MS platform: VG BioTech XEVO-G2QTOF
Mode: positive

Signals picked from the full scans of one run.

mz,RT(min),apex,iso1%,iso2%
535.287,4.12,4.6e2,-,-
149.133,4.12,9.0e2,-,-
588.257,4.12,6.8e2,61,-
925.318,4.12,6.8e2,-,-
503.254,4.12,5.0e2,-,-
982.383,4.13,8.5e2,-,-
135.078,4.13,4.7e2,-,-
535.272,4.13,7.3e2,-,-
982.372,4.13,1.0e3,-,-
777.275,4.13,5.7e2,-,-
110.020,4.13,5.1e2,-,-
646.274,4.13,4.6e2,-,-
899.222,4.14,7.7e2,16,-
924.286,4.14,9.9e2,44,-
449.049,4.14,8.0e2,-,-
285.039,4.14,7.0e2,-,-
177.128,4.14,5.1e2,-,-
478.196,4.15,1.2e3,24,-
951.377,4.15,7.8e2,-,-
924.298,4.15,7.0e2,-,-
664.209,4.16,1.4e3,-,-
448.098,4.16,5.4e2,-,-
175.147,4.16,4.5e2,-,-
898.199,4.16,6.3e2,-,-
662.270,4.16,5.7e2,-,-
650.232,4.16,5.2e2,-,-
576.264,4.19,1.6e3,32,-
225.150,4.19,6.1e2,-,-
620.249,4.19,5.3e2,-,-
577.276,4.19,5.1e2,-,-
221.152,4.19,4.8e2,-,-
668.233,4.19,1.5e3,-,-
954.302,4.19,6.8e2,48,19
706.227,4.19,4.6e2,64,-
177.054,4.19,7.1e2,-,-
613.182,4.19,6.2e2,-,-
465.100,4.20,5.0e2,-,-
650.224,4.20,6.0e2,51,-
669.231,4.20,5.6e2,-,-
649.223,4.20,5.3e2,-,-
664.216,4.20,5.5e2,-,-
595.167,4.20,8.8e2,-,-
508.207,4.20,1.0e3,-,-
606.274,4.21,7.9e2,-,-
1011.399,4.21,8.3e2,60,-
650.218,4.21,6.2e2,-,-
706.218,4.21,8.0e2,-,-
504.252,4.21,4.6e2,-,-
581.208,4.21,1.2e3,33,-
177.057,4.21,6.9e2,-,-
649.214,4.22,7.7e2,-,-
595.172,4.22,4.6e2,-,-
631.198,4.22,6.4e2,-,-
451.118,4.23,7.6e2,-,-
158.961,4.23,7.6e2,-,-
634.234,4.23,7.3e2,41,-
664.208,4.23,6.4e2,-,-
301.036,4.23,6.2e2,-,-
158.957,4.23,4.9e2,-,-
606.276,4.23,4.8e2,42,-
507.216,4.24,8.2e2,-,-
435.162,4.24,5.9e2,-,-
705.244,4.24,4.9e2,-,-
637.253,4.24,1.5e3,-,-
345.158,4.24,4.5e2,-,-
207.138,4.25,1.6e3,-,-
618.242,4.25,6.3e2,-,-
707.214,4.25,6.1e2,60,-
509.176,4.25,4.6e2,-,-
652.245,4.25,1.2e3,37,-
638.252,4.25,7.5e2,26,-
707.240,4.25,6.5e2,-,-
251.141,4.25,7.3e2,-,-
632.204,4.25,7.1e2,-,-
695.295,4.25,6.0e2,-,-
553.116,4.25,5.1e2,-,-
405.130,4.26,8.8e2,-,-
455.190,4.26,5.3e2,-,-
527.193,4.26,5.0e2,-,-
664.283,4.26,5.4e2,-,-
506.188,4.26,5.2e2,-,-
618.235,4.26,9.3e2,-,-
852.290,4.26,9.0e2,46,-
545.206,4.26,8.8e2,24,-
225.149,4.26,8.1e2,-,-
609.153,4.26,7.7e2,-,-
473.203,4.26,5.9e2,-,-
321.097,4.26,5.4e2,-,-
581.203,4.26,5.3e2,-,-
151.112,4.27,9.9e2,-,-
672.263,4.27,5.7e2,-,-
708.236,4.27,5.2e2,-,-
654.249,4.27,4.8e2,-,-
627.185,4.27,1.5e3,-,-
207.066,4.27,7.4e2,-,-
618.244,4.27,6.8e2,46,-
245.093,4.27,5.7e2,-,-
337.095,4.27,6.0e2,-,-
852.295,4.27,5.8e2,-,-
650.235,4.27,4.9e2,-,-
291.098,4.28,1.2e3,-,-
604.258,4.28,6.1e2,-,-
511.194,4.28,1.2e3,-,-
611.175,4.28,5.2e2,-,-
545.207,4.28,4.7e2,-,-
858.373,4.28,5.6e2,-,-
193.158,4.28,4.6e2,-,-
476.187,4.28,4.6e2,-,-
723.289,4.29,1.0e3,-,-
695.300,4.29,6.1e2,-,-
210.158,4.29,1.6e3,-,-
648.222,4.29,5.2e2,39,-
672.282,4.29,4.9e2,-,-
511.207,4.29,7.3e2,-,-
611.167,4.29,5.5e2,31,-
629.171,4.29,5.2e2,-,-
628.181,4.30,1.3e3,-,-
529.207,4.30,9.4e2,33,-
181.085,4.30,5.0e2,-,-
664.209,4.30,1.2e3,-,-
503.253,4.30,6.4e2,-,-
314.139,4.30,4.7e2,-,-
610.169,4.30,1.2e3,-,-
163.039,4.30,7.5e2,-,-
672.267,4.30,6.4e2,-,-
668.240,4.30,9.7e2,-,-
668.218,4.30,6.5e2,-,-
287.055,4.30,5.0e2,-,-
465.190,4.30,4.8e2,-,-
655.163,4.30,4.6e2,-,-
450.109,4.31,1.4e3,-,-
254.155,4.31,1.4e3,-,-
665.214,4.31,5.1e2,-,-
841.347,4.31,6.0e2,51,-
236.144,4.31,9.4e2,-,-
655.175,4.31,6.2e2,32,-
401.154,4.31,5.3e2,-,-
610.175,4.31,9.9e2,-,-
637.257,4.31,7.4e2,-,-
652.216,4.31,5.6e2,-,-
592.245,4.31,4.8e2,38,-
163.038,4.31,6.2e2,-,-
834.284,4.32,7.3e2,55,36
628.166,4.32,6.6e2,-,-
515.231,4.32,5.2e2,-,-
401.159,4.32,1.6e3,-,-
265.106,4.32,6.1e2,-,-
303.124,4.32,4.9e2,-,-
637.247,4.32,5.5e2,-,-
620.217,4.32,6.9e2,-,-
551.098,4.32,5.1e2,-,-
205.087,4.33,7.8e2,-,-
834.266,4.33,7.5e2,58,-
620.207,4.33,5.5e2,-,-
163.044,4.33,5.2e2,-,-
834.300,4.33,4.9e2,-,-
417.150,4.33,4.6e2,-,-
251.132,4.33,6.4e2,-,-
175.148,4.33,4.7e2,-,-
402.168,4.33,5.1e2,-,-
409.159,4.33,4.5e2,-,-
735.317,4.33,1.6e3,-,-
265.108,4.33,7.1e2,-,-
513.203,4.34,4.7e2,40,-
579.390,4.34,6.6e2,-,-
485.215,4.34,8.2e2,-,-
409.164,4.34,8.1e2,-,-
736.325,4.34,7.2e2,42,-
620.258,4.34,6.3e2,-,-
251.141,4.34,6.0e2,-,-
637.245,4.34,5.4e2,56,-
579.379,4.34,6.4e2,-,-
205.089,4.35,4.9e2,-,-
163.039,4.35,7.1e2,-,-
496.293,4.35,5.6e2,-,-
149.131,4.35,5.1e2,-,-
1356.475,4.35,5.0e2,82,-
837.295,4.35,4.8e2,-,-
620.230,4.35,5.3e2,-,-
627.187,4.35,5.3e2,-,-
485.202,4.35,6.2e2,-,-
509.186,4.35,5.8e2,-,-
576.270,4.36,6.7e2,-,-
620.253,4.36,1.0e3,-,-
562.195,4.37,5.8e2,-,-
137.096,4.37,1.6e3,-,-
303.049,4.37,5.0e2,-,-
192.147,4.37,1.6e3,-,-
777.248,4.37,6.1e2,-,-
288.058,4.37,5.1e2,-,-
604.257,4.37,5.0e2,-,-
149.133,4.37,6.7e2,-,-
134.104,4.37,5.8e2,-,-
512.210,4.38,7.4e2,-,-
579.392,4.38,7.0e2,-,-
662.239,4.38,5.6e2,-,-
207.139,4.38,5.1e2,-,-
173.134,4.38,5.7e2,-,-
563.201,4.38,5.1e2,-,-
207.066,4.38,6.2e2,-,-
